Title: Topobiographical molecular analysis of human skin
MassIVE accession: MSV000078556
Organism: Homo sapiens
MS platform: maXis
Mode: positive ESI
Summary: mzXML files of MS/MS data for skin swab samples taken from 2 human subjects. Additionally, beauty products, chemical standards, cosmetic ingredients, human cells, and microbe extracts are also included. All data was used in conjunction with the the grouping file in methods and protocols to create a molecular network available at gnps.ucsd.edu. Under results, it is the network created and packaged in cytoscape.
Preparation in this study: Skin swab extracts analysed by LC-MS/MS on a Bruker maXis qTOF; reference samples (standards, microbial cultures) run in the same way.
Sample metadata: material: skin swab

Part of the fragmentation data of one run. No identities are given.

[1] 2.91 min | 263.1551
{145.0115 : 6, 149.0455 : 5, 163.0265 : 5, 182.1043 : 100, 184.1013 : 9, 209.1503 : 5, 219.0853 : 9, 227.1606 : 8, 232.0459 : 4, 235.0595 : 10, 237.0960 : 5, 261.1057 : 7}

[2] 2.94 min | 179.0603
{91.0499 : 6, 101.0961 : 24, 105.0315 : 6, 105.0678 : 18, 107.0486 : 11, 107.0685 : 60, 110.0391 : 7, 111.0110 : 6, 116.0247 : 6, 118.0406 : 9, 119.0478 : 33, 131.0554 : 6, 133.0634 : 20, 134.0149 : 6, 134.0701 : 7, 135.0399 : 10, 136.0516 : 6, 137.0935 : 7, 139.0347 : 6, 145.0482 : 7, 145.1211 : 6, 146.0333 : 23, 146.0532 : 8, 146.9677 : 7, 147.0419 : 100, 148.0462 : 17, 151.1010 : 10, 155.0217 : 6, 155.0638 : 7, 161.0579 : 83, 162.0624 : 11, 163.1314 : 75, 164.1334 : 11, 165.0534 : 7, 169.0956 : 6, 177.0922 : 11}

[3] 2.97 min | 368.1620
{120.0523 : 5, 133.1005 : 11, 137.0925 : 7, 148.0475 : 11, 149.0531 : 5, 191.1418 : 11, 209.1518 : 7, 218.1273 : 30, 219.1321 : 6, 236.1370 : 100, 237.1392 : 11, 238.1399 : 5, 365.1325 : 12, 366.1364 : 32}

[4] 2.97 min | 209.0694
{91.0528 : 15, 92.0618 : 9, 102.0452 : 16, 103.0543 : 15, 106.0396 : 9, 107.0831 : 9, 109.1088 : 9, 117.0309 : 16, 121.0642 : 49, 123.0413 : 15, 123.0758 : 8, 125.0552 : 9, 128.0615 : 8, 129.0308 : 9, 131.0498 : 9, 134.0332 : 9, 134.0563 : 9, 135.0757 : 9, 145.0258 : 13, 146.0281 : 12, 148.0518 : 14, 149.0570 : 47, 166.0698 : 12, 167.0300 : 10, 175.1099 : 9, 177.0535 : 100, 178.0541 : 15, 179.0360 : 12, 181.0527 : 11, 181.0840 : 16, 182.0801 : 9, 189.0852 : 9, 191.0677 : 82, 192.0814 : 10, 193.0453 : 10, 193.0674 : 9}

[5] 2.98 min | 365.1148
{111.0152 : 9, 136.0479 : 10, 137.0562 : 9, 142.0966 : 9, 148.0470 : 19, 149.0623 : 8, 154.9053 : 8, 161.0582 : 11, 163.0746 : 9, 180.0670 : 9, 183.0351 : 11, 184.0667 : 8, 185.1130 : 25, 188.0832 : 9, 188.1023 : 9, 190.0926 : 8, 192.0741 : 9, 193.0839 : 10, 201.0546 : 9, 216.0307 : 9, 218.1226 : 21, 225.1040 : 8, 229.0827 : 9, 235.0522 : 9, 236.1382 : 100, 243.1006 : 18, 271.0949 : 9, 274.1841 : 8, 305.0993 : 8, 307.2353 : 8, 331.1542 : 8, 331.1940 : 11, 347.1016 : 8, 348.1754 : 9, 363.0565 : 10, 363.1285 : 10}

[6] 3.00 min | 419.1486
{107.0475 : 5, 115.0524 : 10, 117.0690 : 11, 128.0603 : 4, 145.0631 : 26, 155.0577 : 5, 156.0552 : 7, 167.0682 : 37, 173.0580 : 22, 190.0607 : 24, 202.0594 : 5, 203.0681 : 7, 205.0842 : 100, 206.0868 : 15, 208.0508 : 10, 217.0840 : 51, 218.0880 : 8, 219.0975 : 4, 223.0948 : 5, 235.0941 : 42, 236.0959 : 4, 247.0947 : 13, 254.0555 : 4, 265.1051 : 29, 266.1067 : 4, 315.0849 : 5, 330.1076 : 28, 331.1131 : 13, 351.1201 : 7, 371.1451 : 7, 383.1458 : 23, 384.1500 : 5, 401.1573 : 17, 402.1639 : 7}

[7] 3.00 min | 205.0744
{89.0390 : 7, 91.0516 : 14, 97.9896 : 6, 101.0369 : 6, 101.9532 : 6, 102.0459 : 34, 115.0530 : 25, 116.0576 : 8, 117.0670 : 31, 119.0501 : 10, 120.0442 : 8, 127.0511 : 16, 128.0638 : 6, 129.0189 : 7, 130.0392 : 7, 131.0487 : 7, 141.0557 : 6, 143.0475 : 6, 145.0266 : 6, 145.0622 : 87, 146.0697 : 10, 147.0403 : 7, 155.0604 : 20, 161.0536 : 11, 162.1290 : 8, 173.0571 : 100, 174.0565 : 16, 175.0626 : 6, 186.0872 : 7, 187.1165 : 9, 190.0615 : 31, 190.1091 : 8, 190.1940 : 7, 191.0669 : 18, 193.0811 : 6, 203.0644 : 10}

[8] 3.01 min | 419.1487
{115.0529 : 12, 117.0693 : 18, 145.0631 : 34, 147.0768 : 6, 155.0600 : 7, 156.0555 : 12, 161.0561 : 7, 167.0688 : 28, 173.0575 : 23, 187.0714 : 6, 190.0597 : 17, 201.0542 : 5, 202.0607 : 6, 203.0664 : 5, 205.0840 : 100, 206.0867 : 15, 208.0516 : 6, 217.0833 : 54, 218.0866 : 7, 219.0997 : 8, 223.0943 : 6, 235.0945 : 36, 236.0974 : 8, 247.0919 : 13, 265.1043 : 26, 266.1079 : 6, 269.0753 : 5, 323.1263 : 8, 330.1075 : 27, 331.1131 : 12, 351.1230 : 17, 369.1248 : 5, 371.1457 : 9, 383.1452 : 32, 384.1547 : 5, 401.1571 : 21}

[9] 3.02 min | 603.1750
{127.0354 : 33, 151.0383 : 27, 161.0524 : 19, 173.0615 : 37, 176.0452 : 22, 181.0181 : 19, 181.0494 : 53, 189.0197 : 27, 193.0776 : 19, 197.0756 : 19, 221.0508 : 19, 227.0547 : 50, 228.0505 : 19, 245.0660 : 19, 259.0256 : 23, 263.1495 : 36, 264.1253 : 19, 265.1060 : 89, 276.0738 : 19, 287.1517 : 20, 291.1152 : 27, 293.1306 : 20, 297.1096 : 19, 299.2072 : 19, 319.1130 : 25, 320.1331 : 22, 320.9198 : 21, 343.1082 : 20, 358.1524 : 19, 365.1399 : 49, 373.7259 : 23, 403.1920 : 19, 415.1586 : 100, 435.0274 : 19, 441.1194 : 19, 600.6979 : 20}

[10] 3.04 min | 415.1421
{105.0377 : 23, 124.0504 : 35, 137.0562 : 26, 141.0912 : 23, 153.0220 : 25, 155.0564 : 22, 161.0247 : 24, 167.0363 : 24, 171.0277 : 22, 177.0808 : 23, 183.0970 : 24, 185.0446 : 22, 191.0349 : 25, 196.0319 : 24, 205.0891 : 23, 207.0551 : 30, 209.0457 : 23, 211.0871 : 39, 211.1350 : 24, 221.1128 : 23, 225.1040 : 34, 227.0548 : 74, 227.1190 : 22, 229.0497 : 23, 230.1040 : 22, 243.0938 : 26, 243.1403 : 23, 245.0689 : 100, 246.0678 : 24, 259.0576 : 40, 263.0755 : 83, 275.1595 : 26, 319.0943 : 29, 320.1260 : 27, 401.2063 : 25, 413.2597 : 23}

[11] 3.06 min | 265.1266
{102.0495 : 15, 110.9754 : 15, 111.0403 : 18, 115.0537 : 41, 117.0714 : 23, 123.0383 : 17, 129.0489 : 17, 131.0782 : 16, 139.1074 : 26, 143.0867 : 18, 144.0533 : 16, 145.0648 : 23, 155.0564 : 16, 155.1067 : 23, 161.1382 : 16, 173.0579 : 45, 174.0636 : 20, 175.0968 : 16, 184.0560 : 17, 190.0577 : 22, 191.0631 : 26, 191.1028 : 23, 197.1166 : 16, 204.0646 : 21, 205.0838 : 87, 206.0831 : 23, 209.1170 : 100, 217.0519 : 17, 217.0851 : 46, 218.0988 : 17, 223.1357 : 20, 224.0910 : 17, 231.1366 : 18, 235.0901 : 21, 249.1421 : 27, 250.1059 : 17}

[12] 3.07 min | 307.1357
{110.0599 : 40, 127.0354 : 29, 133.0843 : 35, 143.0914 : 37, 146.0989 : 32, 147.1196 : 29, 151.1059 : 32, 153.1289 : 32, 167.0697 : 29, 172.0714 : 34, 181.0421 : 29, 183.0943 : 34, 187.1111 : 37, 188.0587 : 38, 191.1055 : 31, 201.0829 : 31, 201.1139 : 45, 202.1076 : 29, 215.0967 : 31, 217.0929 : 29, 234.1113 : 34, 247.0856 : 65, 248.1696 : 29, 249.0693 : 38, 253.1524 : 35, 263.1085 : 37, 263.9637 : 38, 265.0858 : 51, 269.0767 : 31, 273.1762 : 25, 286.0662 : 32, 290.0818 : 35, 291.1969 : 29, 303.9857 : 45, 305.1334 : 100}
